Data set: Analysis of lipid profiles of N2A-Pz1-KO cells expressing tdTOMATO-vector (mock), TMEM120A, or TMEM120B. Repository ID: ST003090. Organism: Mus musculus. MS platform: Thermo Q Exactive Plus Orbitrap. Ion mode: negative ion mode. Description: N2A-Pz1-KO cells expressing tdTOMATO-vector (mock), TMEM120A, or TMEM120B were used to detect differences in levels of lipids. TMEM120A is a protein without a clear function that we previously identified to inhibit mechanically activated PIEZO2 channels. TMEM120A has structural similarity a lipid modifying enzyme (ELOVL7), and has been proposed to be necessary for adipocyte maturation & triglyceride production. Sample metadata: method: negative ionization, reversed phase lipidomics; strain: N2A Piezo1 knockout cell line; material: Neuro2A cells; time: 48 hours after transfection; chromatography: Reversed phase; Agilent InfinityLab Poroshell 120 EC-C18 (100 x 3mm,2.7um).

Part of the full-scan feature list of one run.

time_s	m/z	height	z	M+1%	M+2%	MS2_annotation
662	433.2573	1.2e6	-	-	-
663	385.2359	2.0e6	1	27	3
663	408.2609	1.7e6	1	25	44
663	279.2328	1.3e8	1	19	2	C18H31O2-
663	303.2328	5.2e7	1	21	2
663	409.2573	4.0e6	1	19	2
663	384.2609	2.5e6	-	-	-
663	559.4731	1.1e6	1	41	8
663	583.4728	8.0e5	1	38	-
664	443.2389	1.1e6	1	25	6
665	341.2502	1.2e6	1	20	-
665	375.2206	9.1e5	1	22	6
666	361.2358	5.0e6	1	21	2
666	385.2572	4.6e6	1	20	2
666	279.2408	7.9e5	-	-	-
671	610.4091	8.4e5	1	33	7
673	267.2329	3.7e6	1	19	-
675	329.2485	9.8e6	1	25	-	C22H34O2 [M-H]-
675	435.2730	7.2e5	1	21	-
681	283.2640	3.5e6	1	19	-
682	361.2571	6.0e6	1	18	-
683	360.2607	2.9e6	-	-	-
683	255.2386	1.9e6	1	22	17
683	218.0309	1.7e6	-	-	-
683	255.2258	6.0e6	1	15	-
683	219.0274	2.1e6	-	-	-
683	255.2237	1.9e6	-	-	-
683	255.1052	1.1e6	-	-	-
683	217.0346	1.1e6	-	-	-
683	420.2421	1.1e6	-	-	-
684	317.2502	9.4e6	1	17	10
684	338.2391	5.7e6	1	8	-
684	533.4544	4.8e6	1	36	-
684	351.2205	3.6e6	1	18	6
684	315.2538	3.1e6	-	-	-	C18H35O4-
684	218.0310	2.8e6	-	-	-
684	501.2418	1.2e6	-	-	-
684	616.4615	1.2e6	-	-	-
684	389.2493	1.1e6	-	-	-
684	491.3586	9.3e5	1	34	-
684	255.2458	8.4e5	-	-	-
684	388.2530	7.9e5	-	-	-
685	511.4727	2.1e7	1	39	6
685	262.0377	1.0e6	-	-	-
685	431.2605	7.6e5	-	-	-
685	263.0341	7.5e5	-	-	-
686	255.2329	7.6e8	1	17	1
686	316.2536	2.0e6	-	-	-
686	697.4622	9.8e5	-	-	-
687	337.2358	3.0e7	-	-	-
687	534.3558	4.8e6	1	37	8	LPE 22:1, C27H54NO7P [M-H]-
687	615.4581	2.5e6	-	-	-
687	613.5411	1.6e6	1	41	-
687	839.4961	1.3e6	1	54	19
687	616.3596	7.7e5	1	49	-
687	365.2362	7.6e5	-	-	-
687	419.2388	4.3e6	-	-	-
687	417.3218	4.2e6	1	27	-
689	255.3645	7.7e5	-	-	-
692	293.2485	1.1e6	-	-	-
692	415.3539	1.1e6	1	28	-
693	559.4706	2.3e6	1	33	7
694	537.4882	5.8e6	1	36	7
694	411.2729	8.9e5	-	-	-
695	305.2484	2.1e7	1	23	2
695	641.4735	1.1e6	1	38	-
695	281.0979	8.7e5	1	21	-
695	560.3720	7.4e5	1	32	-
696	288.2922	7.1e6	1	20	-
696	281.2398	3.1e6	1	17	-
696	281.2550	1.1e6	-	-	-
696	387.2515	1.1e6	-	-	-
696	281.2377	9.0e5	-	-	-
696	587.5041	8.2e5	1	33	-
697	343.2658	5.7e6	1	20	18
697	297.2795	1.1e6	1	19	-
697	281.2485	3.9e8	1	20	2
697	563.5043	8.6e6	1	41	9	C36H67O4-
698	363.2514	1.9e7	1	21	-	C20H36NaO4-
698	585.4860	3.6e6	1	35	9
698	445.2545	2.8e6	-	-	-
698	342.2693	1.5e6	1	15	75
698	667.4889	1.2e6	1	49	14
698	341.2695	7.8e5	-	-	-
699	386.2765	4.0e6	1	20	40
699	377.2362	3.2e6	1	23	5
700	387.2729	7.7e6	1	20	-
700	477.3794	7.0e6	1	26	4
701	834.3046	9.8e5	1	41	8
701	699.6154	9.2e5	1	51	-
701	446.2578	7.3e5	-	-	-
702	527.2574	7.4e5	1	30	-
703	331.2641	8.0e6	1	25	3
704	608.3928	1.4e6	1	37	10
708	794.5209	2.8e6	1	47	12
710	269.2486	9.9e6	1	18	1
715	1354.7839	2.7e6	1	80	30	C65H116N3O26-
715	706.9008	7.2e5	2	81	-
717	307.2642	1.8e7	1	23	2
717	389.2672	1.3e6	1	24	-
